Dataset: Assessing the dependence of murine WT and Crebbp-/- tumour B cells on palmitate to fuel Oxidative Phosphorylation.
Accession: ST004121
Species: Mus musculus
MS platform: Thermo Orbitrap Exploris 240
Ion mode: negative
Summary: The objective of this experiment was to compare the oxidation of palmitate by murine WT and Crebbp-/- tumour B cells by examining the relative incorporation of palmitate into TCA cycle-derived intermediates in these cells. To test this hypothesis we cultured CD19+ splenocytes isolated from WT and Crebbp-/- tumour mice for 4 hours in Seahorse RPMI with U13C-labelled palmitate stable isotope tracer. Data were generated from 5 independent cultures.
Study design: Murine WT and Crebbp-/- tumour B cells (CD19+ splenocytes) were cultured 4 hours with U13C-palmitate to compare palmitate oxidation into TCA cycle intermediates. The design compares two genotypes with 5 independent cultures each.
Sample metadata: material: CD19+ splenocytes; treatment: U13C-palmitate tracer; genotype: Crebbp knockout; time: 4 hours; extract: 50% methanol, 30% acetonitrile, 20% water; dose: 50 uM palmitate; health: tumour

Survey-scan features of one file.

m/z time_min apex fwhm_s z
496.863 9.23 1.9e5 16 -
316.869 9.23 1.6e5 14 -
398.886 9.23 1.6e5 19 -
889.298 9.23 1.3e5 6 -
490.881 9.23 1.1e5 14 -
514.818 9.23 9.5e4 20 -
831.796 9.23 8.5e4 5 -
706.352 9.23 8.2e4 7 -
132.946 9.23 6.9e4 9 -
420.022 9.23 6.0e4 10 -
719.953 9.23 5.9e4 27 -
140.035 9.23 5.4e4 15 -
495.867 9.23 5.2e4 16 -
784.812 9.23 5.0e4 7 -
202.932 9.23 4.6e4 6 -
226.007 9.23 4.2e4 18 -
185.093 9.23 4.0e4 6 -
526.834 9.23 3.9e4 32 -
76.093 9.23 3.9e4 7 -
151.040 9.23 3.9e4 175 -
169.061 9.23 3.7e4 10 -
215.092 9.23 3.7e4 280 -
166.016 9.23 3.6e4 10 -
322.045 9.24 1.5e5 8 -
514.827 9.24 1.4e5 23 -
87.027 9.24 4.4e4 13 -
140.977 9.24 4.1e4 5 -
194.909 9.24 3.8e4 13 -
178.884 9.26 2.1e5 4 -
588.858 9.26 9.8e4 10 -
693.344 9.26 7.0e4 9 -
852.283 9.26 6.2e4 9 -
744.811 9.26 6.1e4 14 -
185.112 9.26 5.7e4 12 -
220.179 9.26 5.6e4 289 -
820.755 9.26 4.7e4 22 -
226.931 9.26 4.4e4 10 -
194.984 9.26 4.0e4 8 -
133.014 9.27 3.7e5 4 -
194.942 9.27 2.6e5 7 -
78.958 9.27 2.0e5 6 -
797.942 9.27 9.0e4 27 -
732.722 9.27 8.9e4 9 -
293.928 9.27 8.7e4 12 -
282.995 9.27 6.2e4 29 -
165.021 9.27 5.5e4 7 -
803.294 9.27 4.9e4 10 -
154.051 9.27 4.8e4 44 -
135.021 9.29 2.4e5 4 -
298.858 9.29 1.9e5 17 -
136.024 9.29 1.5e5 6 -
708.776 9.29 1.2e5 15 -
652.756 9.29 1.1e5 26 -
793.799 9.29 9.1e4 14 -
790.375 9.29 8.6e4 13 -
722.778 9.29 8.0e4 20 -
286.010 9.29 5.3e4 30 -
686.835 9.29 5.1e4 10 -
287.008 9.29 3.9e4 4 -
224.093 9.29 3.7e4 23 -
806.754 9.31 1.6e5 17 -
842.787 9.31 7.1e4 14 -
397.890 9.31 5.3e4 11 -
344.978 9.31 4.1e4 32 -
331.000 9.31 3.8e4 22 -
137.027 9.32 1.2e5 5 -
512.832 9.32 8.7e4 17 -
839.364 9.32 8.0e4 15 -
163.025 9.32 4.6e4 38 -
128.045 9.32 4.5e4 14 -
224.028 9.32 4.2e4 44 -
756.783 9.32 4.1e4 11 -
816.762 9.32 4.1e4 17 -
91.022 9.34 4.9e5 5 -
608.836 9.34 4.7e5 27 -
706.814 9.34 3.1e5 22 -
804.791 9.34 1.5e5 19 -
718.786 9.34 6.9e4 18 -
73.231 9.34 5.1e4 9 -
197.082 9.34 4.7e4 95 -
866.732 9.34 4.6e4 9 -
183.103 9.34 4.4e4 5 -
731.741 9.34 3.8e4 6 -
135.093 9.35 5.2e5 229 -
428.856 9.35 1.1e5 36 -
168.067 9.35 3.9e4 126 -
821.887 9.35 3.7e4 29 -
98.025 9.37 6.3e5 14 -
117.010 9.37 2.2e5 7 -
624.800 9.37 2.0e5 30 -
230.991 9.37 1.6e5 11 -
828.735 9.37 8.0e4 19 -
836.961 9.37 5.4e4 8 -
805.772 9.37 5.4e4 20 -
768.756 9.37 4.8e4 14 -
72.017 9.37 4.0e4 13 -
213.150 9.37 3.9e4 86 -
136.052 9.37 3.7e4 14 -
827.293 9.37 3.6e4 10 -
115.004 9.38 7.8e5 11 -
445.053 9.38 6.6e5 7 1
137.028 9.38 3.5e5 10 -
116.007 9.38 1.4e5 7 -
118.014 9.38 9.1e4 8 -
738.984 9.38 7.7e4 8 -
211.010 9.38 5.1e4 52 -
119.017 9.38 3.7e4 6 -
631.142 9.40 9.7e4 7 -
750.732 9.40 6.0e4 21 -
232.998 9.40 5.7e4 11 -
755.800 9.40 5.5e4 11 -
238.977 9.40 5.3e4 13 -
801.366 9.40 3.8e4 7 -
629.135 9.41 1.9e5 8 1
727.112 9.41 5.8e4 6 -
817.744 9.41 5.6e4 10 -
543.030 9.41 5.2e4 5 -
681.770 9.41 4.9e4 23 -
641.007 9.41 4.3e4 7 -
231.995 9.41 4.2e4 7 -
73.021 9.41 4.2e4 7 -
510.859 9.43 7.2e5 33 -
170.997 9.43 5.3e5 8 -
601.988 9.43 4.8e5 39 1
730.759 9.43 1.2e5 23 -
612.803 9.43 7.5e4 11 -
767.774 9.43 6.9e4 17 -
145.051 9.43 4.4e4 63 -
166.041 9.43 4.0e4 42 -
610.813 9.43 3.7e4 16 -
89.024 9.44 3.7e5 291 -
458.853 9.44 8.9e4 33 -
102.038 9.44 5.5e4 36 -
826.772 9.44 4.2e4 27 -
414.886 9.46 5.4e4 27 -
538.819 9.46 5.2e4 14 -
677.781 9.46 3.8e4 14 -
181.014 9.46 3.6e4 41 -
432.856 9.48 2.4e5 43 -
632.782 9.48 2.0e5 35 -
699.965 9.48 1.3e5 35 -
194.942 9.48 1.2e5 11 -
168.991 9.48 1.1e5 7 -
620.808 9.48 6.4e4 6 -
266.968 9.48 6.0e4 7 -
166.016 9.48 3.7e4 41 -
504.011 9.49 5.3e5 55 1
259.022 9.49 1.6e5 19 -
510.847 9.49 1.5e5 41 -
356.999 9.49 9.5e4 11 -
176.932 9.49 6.1e4 16 -
669.797 9.49 5.4e4 20 -
296.895 9.49 5.3e4 36 -
265.148 9.49 4.8e4 60 -
534.805 9.51 2.4e5 43 -
526.823 9.51 1.4e5 41 -
304.991 9.51 1.2e5 9 -
728.797 9.51 8.8e4 33 -
535.037 9.51 8.7e4 6 -
207.015 9.52 6.5e5 11 1
135.030 9.52 6.2e5 14 -
646.782 9.52 5.3e4 32 -
292.934 9.52 4.1e4 17 -
91.022 9.54 4.8e5 12 -
412.870 9.54 1.6e5 59 -
330.879 9.54 5.6e4 51 -
307.007 9.54 3.6e4 33 -
73.030 9.55 5.1e5 5 -
115.004 9.55 3.6e5 50 -
116.929 9.55 2.2e5 7 -
744.760 9.55 4.7e4 36 -
152.986 9.55 4.2e4 23 -
225.025 9.55 3.6e4 12 -
289.033 9.57 6.4e4 12 -
387.010 9.57 5.2e4 11 -
666.757 9.57 4.0e4 18 -
282.020 9.58 1.1e5 9 2
136.991 9.58 1.1e5 79 -
304.982 9.58 4.5e4 26 -
518.820 9.58 3.6e4 34 -
663.025 9.60 1.5e5 8 -
236.984 9.60 1.3e5 42 -
721.948 9.60 1.2e5 40 -
165.058 9.60 1.1e5 27 -
761.002 9.60 8.2e4 6 -
782.984 9.60 8.1e4 8 -
572.790 9.60 7.3e4 29 -
723.911 9.60 6.8e4 32 -
843.869 9.60 3.7e4 28 -
103.999 9.61 2.0e5 140 -
96.972 9.61 1.2e5 18 -
819.925 9.61 1.0e5 25 -
98.025 9.63 6.2e5 43 -
685.007 9.63 5.5e4 6 -
630.819 9.65 1.6e5 37 -
623.970 9.65 1.5e5 46 -
289.115 9.65 5.2e4 6 -
234.968 9.65 4.4e4 48 -
406.034 9.66 3.4e5 73 1
225.999 9.66 3.7e4 6 -
436.828 9.68 7.7e4 38 -
409.145 9.68 5.7e4 39 -
426.013 9.68 3.9e4 7 -
91.022 9.69 5.0e5 200 -
184.002 9.69 5.5e4 9 -
310.053 9.69 5.2e4 88 -
654.763 9.69 3.9e4 40 -
532.841 9.71 2.1e5 39 -
752.740 9.71 4.4e4 36 -
141.092 9.71 4.3e4 31 -
200.986 9.72 9.6e4 53 -
474.813 9.72 8.4e4 36 -
558.004 9.74 5.1e4 7 -
362.051 9.75 3.6e5 9 1
460.028 9.75 1.0e5 10 -
225.025 9.75 3.9e4 13 -
232.902 9.77 4.7e4 67 -
378.886 9.77 4.0e4 34 -
598.949 9.77 3.7e4 14 -
216.928 9.78 6.7e5 64 -
197.895 9.78 3.9e5 4 -
194.906 9.78 3.5e5 4 -
178.884 9.78 2.4e5 6 -
500.972 9.78 2.1e5 17 -
194.900 9.78 1.8e5 4 -
354.838 9.78 1.3e5 4 -
314.893 9.78 1.1e5 36 -
198.893 9.78 8.6e4 8 -
73.030 9.80 5.4e5 63 -
116.929 9.80 3.9e5 3 -
165.058 9.80 9.9e4 7 -
423.161 9.80 6.2e4 38 -
198.992 9.80 4.4e4 73 -
256.917 9.80 3.9e4 33 -
434.864 9.82 1.8e5 49 -
502.978 9.82 4.1e4 17 -
428.847 9.83 1.3e5 47 -
213.186 9.83 4.6e4 149 -
454.976 9.83 4.6e4 7 -
214.883 9.83 3.9e4 103 -
183.066 9.83 3.6e4 112 -
259.022 9.85 2.8e5 8 -
356.999 9.85 2.3e5 8 -
352.890 9.85 1.6e5 38 -
454.838 9.85 1.5e5 52 -
548.805 9.85 6.1e4 36 -
643.944 9.85 5.4e4 43 -
259.013 9.85 5.2e4 25 -
466.001 9.85 3.7e4 92 -
178.884 9.86 2.6e5 4 -
574.797 9.86 5.6e4 34 -
501.975 9.86 5.5e4 16 -
83.025 9.86 4.8e4 19 -
652.801 9.86 3.8e4 38 -
184.986 9.89 6.8e5 7 1
282.963 9.89 8.9e4 7 -
336.876 9.89 6.3e4 46 -
96.972 9.89 6.1e4 15 -
617.123 9.89 4.2e4 103 -
262.963 9.89 4.0e4 5 -
118.999 9.89 3.8e4 31 -
236.903 9.91 4.0e5 44 -
356.861 9.91 1.2e5 44 -
168.981 9.91 8.1e4 26 -
532.829 9.91 6.7e4 36 -
554.823 9.91 5.0e4 41 -
743.930 9.91 5.0e4 22 -
342.929 9.91 4.0e4 6 -
255.913 9.92 8.7e4 34 -
256.910 9.92 5.5e4 46 -
282.953 9.92 5.1e4 14 -
87.020 9.92 4.9e4 347 -
358.887 9.92 4.3e4 42 -
315.880 9.92 4.2e4 15 -
198.918 9.94 2.5e5 98 -
394.846 9.94 1.8e5 35 1
330.870 9.94 1.3e5 59 -
450.829 9.94 6.6e4 40 -
287.008 9.96 3.8e4 71 -
296.869 9.97 5.1e4 36 -
172.993 9.97 5.0e4 64 -
476.820 9.97 4.2e4 65 -
525.993 9.99 1.7e5 52 -
216.916 9.99 6.8e4 135 -
332.891 9.99 5.8e4 19 -
294.906 9.99 3.8e4 120 -
665.926 9.99 3.7e4 22 -
314.880 10.00 3.1e5 38 -
272.924 10.00 4.9e4 37 -
745.892 10.00 4.6e4 53 -
545.967 10.00 4.5e4 52 -
175.947 10.00 4.4e4 43 -
336.888 10.02 1.8e5 48 -
645.953 10.02 3.9e4 46 -
715.099 10.02 3.6e4 47 -
165.058 10.03 1.0e5 49 -
232.893 10.03 9.8e4 114 -
309.061 10.03 7.0e4 133 -
103.040 10.05 4.1e4 134 -
625.933 10.06 4.1e4 75 -
292.914 10.08 5.1e4 15 -
428.838 10.08 3.7e4 11 -
196.923 10.10 9.8e4 7 -
314.895 10.10 7.2e4 7 -
387.035 10.11 2.5e5 7 -
289.068 10.11 2.5e5 7 1
387.044 10.11 1.2e5 7 -
271.057 10.11 7.7e4 7 -
126.905 10.11 5.9e4 195 -
402.011 10.14 1.1e5 25 -
506.992 10.16 8.1e4 54 -
274.872 10.17 7.4e5 7 -
272.883 10.17 4.9e5 7 -
197.895 10.17 3.7e5 7 -
296.820 10.17 3.1e5 6 -
195.906 10.17 2.9e5 7 -
178.884 10.17 2.6e5 4 -
352.850 10.17 1.2e5 9 -
350.860 10.17 1.2e5 10 -
198.893 10.17 1.1e5 5 -
192.911 10.17 1.0e5 7 -
275.872 10.17 1.0e5 7 -
263.475 10.17 5.0e4 51 -
236.023 10.19 6.0e4 8 -
744.084 10.20 5.8e4 8 -
371.538 10.20 4.5e4 7 -
314.961 10.22 5.2e4 36 -
505.988 10.24 6.7e5 53 -
588.075 10.24 1.4e5 8 1
312.891 10.24 6.4e4 13 -
456.846 10.24 5.2e4 38 -
443.981 10.24 3.7e4 117 -
603.966 10.25 6.8e4 34 -
611.145 10.25 6.8e4 10 -
625.949 10.25 5.2e4 48 -
186.965 10.25 5.1e4 11 -
88.988 10.27 2.9e5 12 -
118.952 10.27 1.6e5 182 -
234.914 10.27 1.2e5 29 -
228.921 10.27 7.4e4 9 -
527.958 10.28 1.4e5 59 -
79.957 10.28 4.0e4 335 -
330.902 10.30 6.3e4 14 -
138.971 10.31 3.1e5 8 -
244.952 10.31 5.1e4 6 -
180.981 10.31 4.8e4 51 -
306.989 10.31 4.3e4 5 -
166.975 10.33 2.4e5 7 1
314.871 10.33 3.9e4 29 -
264.942 10.34 4.1e5 7 1
176.927 10.34 8.1e4 7 -
247.057 10.34 3.7e4 7 -
254.904 10.36 4.0e5 12 -
270.925 10.36 2.2e5 24 -
252.915 10.36 1.9e5 18 -
272.914 10.36 1.8e5 12 -
406.025 10.36 9.1e4 10 -
336.878 10.36 8.1e4 11 -
236.893 10.36 7.0e4 11 -
332.881 10.36 6.2e4 11 -
350.892 10.36 6.1e4 12 -
175.937 10.36 6.0e4 11 -
238.901 10.36 5.6e4 11 -
288.987 10.36 5.0e4 22 -
330.892 10.36 4.7e4 36 -
216.919 10.38 3.1e5 10 -
98.956 10.38 2.9e5 10 -
196.923 10.38 2.9e5 7 -
308.048 10.38 2.7e5 10 -
216.909 10.38 2.2e5 7 -
314.896 10.38 1.9e5 9 -
428.006 10.38 7.1e4 13 -
525.983 10.38 5.7e4 13 -
334.870 10.38 5.6e4 7 -
118.942 10.38 5.6e4 10 -
195.927 10.38 5.2e4 5 -
97.960 10.38 4.7e4 11 -
81.046 10.39 7.3e5 67 -
274.872 10.39 5.7e5 5 -
196.885 10.39 5.5e5 4 -
272.883 10.39 3.9e5 3 -
195.906 10.39 3.0e5 4 -
197.895 10.39 2.4e5 4 -
348.903 10.39 1.7e5 40 -
178.884 10.39 1.3e5 4 -
275.872 10.39 1.1e5 4 -
192.911 10.39 9.5e4 5 -
428.838 10.39 5.7e4 8 -
232.884 10.39 5.3e4 9 -
177.023 10.41 2.6e5 4 -
350.860 10.41 1.1e5 7 -
330.861 10.41 3.8e4 13 -
434.853 10.44 7.1e4 32 -
87.036 10.44 7.0e4 7 -
129.019 10.45 6.7e5 8 -
176.019 10.45 5.6e5 8 -
174.013 10.45 4.7e5 7 -
130.023 10.45 3.0e5 7 -
131.026 10.45 2.6e5 7 -
132.029 10.45 1.8e5 7 -
